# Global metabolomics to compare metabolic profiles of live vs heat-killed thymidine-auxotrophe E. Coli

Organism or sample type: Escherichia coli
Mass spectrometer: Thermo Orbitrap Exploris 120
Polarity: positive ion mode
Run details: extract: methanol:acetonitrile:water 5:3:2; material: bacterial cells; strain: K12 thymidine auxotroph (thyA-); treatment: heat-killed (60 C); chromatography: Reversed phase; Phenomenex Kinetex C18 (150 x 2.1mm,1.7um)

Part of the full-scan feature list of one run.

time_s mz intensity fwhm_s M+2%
240 271.894 5.3e4 5 -
240 134.477 5.1e4 2 -
241 148.977 4.4e5 29 -
241 217.998 2.8e5 18 -
241 181.014 3.9e4 3 -
241 86.006 3.7e4 13 -
241 67.996 1.1e5 3 -
241 160.972 1.1e5 4 -
241 91.009 7.9e4 9 -
241 89.003 6.7e4 3 -
241 254.949 6.5e4 11 -
241 170.488 6.1e4 4 -
241 280.915 5.1e4 2 -
241 101.096 4.1e4 5 -
241 170.985 3.9e4 2 -
241 204.967 4.0e5 23 -
241 303.884 1.9e5 15 -
241 131.035 1.3e5 2 -
241 69.495 9.0e4 2 -
241 172.991 7.4e4 4 -
241 133.033 7.2e4 1 -
241 153.998 4.7e4 2 -
241 381.800 4.6e4 4 -
241 100.014 2.4e5 11 -
241 119.029 2.0e5 3 -
241 101.012 1.1e5 2 -
241 169.998 9.3e4 12 -
241 99.056 8.7e4 5 -
241 249.939 7.6e4 9 -
241 190.967 5.4e4 13 -
241 175.977 5.2e4 2 -
242 83.536 1.0e5 6 -
242 100.112 7.1e4 2 -
242 261.465 6.9e4 6 -
242 100.932 6.4e4 8 -
242 119.957 5.7e4 7 -
242 138.980 4.6e4 2 -
242 196.997 4.5e4 4 -
242 157.976 4.3e4 2 -
242 402.821 3.7e4 2 -
